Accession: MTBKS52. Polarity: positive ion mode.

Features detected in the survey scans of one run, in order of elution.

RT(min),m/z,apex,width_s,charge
6.46,195.137,4.5e1,4,-
6.47,158.005,1.3e1,4,-
6.48,269.135,3.4e1,4,-
6.49,112.014,3.9e1,5,-
6.49,405.110,1.6e1,3,-
6.50,241.878,1.6e1,5,-
6.56,110.019,2.1e1,9,-
6.56,111.515,1.1e1,7,-
6.57,111.983,3.3e1,14,-
6.59,158.002,1.9e1,6,-
6.60,149.954,1.2e1,3,-
6.60,171.990,1.1e1,6,-
6.62,315.226,1.5e1,4,-
6.63,117.953,1.1e1,3,-
6.65,186.955,6.0e1,55,-
6.65,112.014,3.2e1,9,-
6.65,301.250,1.8e1,5,-
6.66,241.882,2.1e1,9,-
6.66,159.961,1.5e1,6,-
6.66,114.971,1.3e1,11,-
6.70,110.015,2.0e1,6,-
6.70,154.988,1.7e1,10,-
6.76,112.016,3.3e1,5,-
6.81,112.960,1.7e1,11,-
6.82,182.972,2.5e1,6,-
6.84,141.959,4.8e1,19,-
6.84,110.014,1.9e1,2,-
6.87,111.984,2.3e1,9,-
6.88,110.017,2.7e1,18,-
6.88,111.520,1.1e1,7,-
6.91,186.958,5.4e1,5,-
6.91,141.956,4.3e1,4,-
6.93,156.965,1.7e1,5,-
6.94,149.947,1.5e1,3,-
6.95,143.959,1.4e1,7,-
6.96,285.167,2.2e1,2,-
6.96,117.958,1.5e1,12,-
6.97,159.964,1.6e1,3,-
7.00,186.956,6.1e1,3,-
7.01,557.169,3.9e1,4,-
7.02,100.506,2.0e1,9,-
7.03,112.015,4.3e1,23,-
7.03,211.123,1.5e1,5,-
7.04,497.135,5.4e1,6,1
7.04,145.925,2.5e1,5,-
7.04,599.308,2.1e1,3,-
7.04,154.984,2.7e1,4,-
7.05,186.953,5.5e1,8,-
7.05,169.974,2.1e1,4,-
7.06,330.077,2.6e1,4,-
7.06,145.931,2.1e1,7,-
7.06,429.998,1.6e1,6,-
7.06,182.984,1.1e1,5,-
7.07,171.997,1.5e1,4,-
7.08,115.963,2.4e1,10,-
7.09,112.956,1.8e1,12,-
7.12,182.975,1.6e1,4,-
7.13,843.221,3.7e1,5,-
7.14,301.069,6.0e1,6,-
7.14,838.254,1.7e1,6,-
7.14,143.954,1.5e1,4,-
7.15,515.142,3.4e1,6,-
7.15,708.358,2.6e1,6,-
7.15,149.129,6.0e1,6,-
7.15,301.073,5.6e1,4,-
7.15,257.191,4.6e1,6,-
7.15,213.146,3.8e1,7,-
7.15,384.149,2.9e1,4,-
7.15,135.118,2.5e1,5,-
7.15,265.217,1.2e1,5,-
7.16,715.371,5.3e1,5,-
7.16,307.086,4.4e1,5,-
7.16,681.412,3.2e1,4,-
7.16,716.364,2.7e1,4,-
7.16,133.098,2.7e1,4,-
7.16,361.280,1.8e1,3,-
7.16,366.138,1.7e1,3,-
7.16,594.286,1.5e1,2,-
7.16,1094.508,1.3e1,4,-
7.16,765.301,1.1e1,4,-
7.17,177.126,3.9e1,5,-
7.18,346.253,3.4e1,3,-
7.18,159.966,1.5e1,5,-
7.18,558.155,1.1e1,5,-
7.20,557.159,3.4e1,4,-
7.20,374.291,2.0e1,6,-
7.20,497.143,4.6e1,7,-
7.20,196.141,2.0e1,4,-
7.20,843.202,1.6e1,5,-
7.20,156.965,1.3e1,4,-
7.21,139.985,2.0e1,8,-
7.24,143.952,1.6e1,5,-
7.25,141.958,4.7e1,10,-
7.26,425.170,3.6e1,5,-
7.26,115.963,2.5e1,13,-
7.27,112.960,1.4e1,4,-
7.29,184.983,1.5e1,6,-
7.31,126.961,1.4e1,4,-
7.32,111.980,2.9e1,7,-
7.32,171.991,1.6e1,7,-
7.37,186.959,6.3e1,3,-
7.37,226.178,1.5e1,7,-
7.38,139.986,1.9e1,5,-
7.38,169.974,1.6e1,3,-
7.39,158.003,1.5e1,4,-
7.39,111.518,1.3e1,10,-
7.40,111.984,2.8e1,5,-
7.41,473.129,2.0e1,7,-
7.42,141.959,5.2e1,16,-
7.42,114.968,1.7e1,3,-
7.42,102.026,1.1e1,4,-
7.43,184.981,1.1e1,4,-
7.48,171.991,1.4e1,7,-
7.48,110.016,2.7e1,13,-
7.48,114.972,1.7e1,9,-
7.48,140.994,1.1e1,9,-
7.51,285.059,2.6e1,5,-
7.51,287.059,1.2e1,5,-
7.52,510.179,2.2e1,3,-
7.52,169.975,2.0e1,10,-
7.53,323.082,6.1e1,4,-
7.53,123.116,1.5e1,10,-
7.53,115.966,2.5e1,24,-
7.53,251.122,1.9e1,5,-
7.53,241.880,1.4e1,9,-
7.53,166.126,1.2e1,7,-
7.55,141.962,3.8e1,5,-
7.56,128.949,6.0e1,5,-
7.58,720.394,3.4e1,3,-
7.58,481.307,2.9e1,5,-
7.58,1098.566,2.3e1,3,-
7.58,843.227,1.9e1,9,-
7.58,686.453,1.4e1,4,-
7.58,779.305,1.2e1,7,-
7.59,177.125,6.6e1,5,-
7.59,267.066,5.8e1,4,-
7.59,362.286,5.5e1,4,-
7.59,507.361,4.7e1,5,1
7.59,367.159,4.2e1,4,-
7.59,159.116,4.2e1,3,-
7.59,710.394,1.8e1,4,-
7.59,348.275,4.4e1,6,-
7.59,615.307,3.1e1,4,-
7.59,426.171,2.7e1,6,-
7.59,111.982,2.5e1,7,-
7.59,699.421,1.9e1,4,-
7.59,259.199,1.7e1,3,-
7.59,171.099,1.5e1,8,-
7.59,179.139,1.3e1,5,-
7.60,325.103,1.1e1,5,-
7.63,158.004,1.7e1,14,-
7.64,269.175,4.9e1,5,-
7.64,184.979,1.5e1,5,-
7.66,213.152,2.5e1,3,-
7.67,620.291,1.9e1,4,-
7.68,601.313,4.9e1,3,1
7.68,480.223,3.3e1,4,-
7.68,135.118,3.1e1,4,-
7.68,121.099,2.6e1,5,-
7.68,296.236,2.2e1,3,-
7.68,105.066,1.6e1,2,-
7.69,485.236,6.8e1,4,-
7.69,162.136,5.2e1,5,-
7.69,133.102,4.3e1,4,-
7.69,137.130,3.9e1,5,-
7.69,119.085,3.8e1,3,-
7.69,135.116,2.9e1,5,-
7.69,272.083,2.5e1,4,-
7.69,169.979,1.7e1,4,-
7.69,198.150,1.7e1,2,-
7.70,109.100,1.3e1,5,-
7.72,159.963,1.2e1,4,-
7.72,238.145,1.2e1,5,-
7.73,111.979,2.9e1,5,-
7.74,309.107,1.6e1,6,-
7.74,114.970,1.4e1,3,-
7.75,237.146,4.1e1,3,-
7.75,111.520,1.2e1,14,-
7.75,135.119,2.0e1,4,-
7.76,110.019,2.4e1,7,-
7.77,158.001,1.3e1,3,-
7.80,139.989,2.0e1,11,-
7.80,159.969,1.5e1,5,-
7.80,187.955,1.1e1,4,-
7.81,241.885,2.1e1,2,-
7.82,186.957,6.4e1,27,-
7.82,141.961,5.3e1,10,-
7.83,112.958,2.1e1,9,-
7.85,171.994,1.5e1,9,-
7.86,141.959,5.2e1,4,-
7.87,100.508,2.8e1,13,-
7.87,258.887,2.0e1,7,-
7.87,184.979,1.6e1,7,-
7.89,111.980,2.9e1,4,-
7.89,241.879,2.1e1,3,-
7.91,111.984,2.7e1,15,-
7.91,145.930,1.7e1,3,-
7.92,257.219,2.8e1,6,-
7.92,602.354,2.3e1,6,-
7.92,115.963,2.2e1,8,-
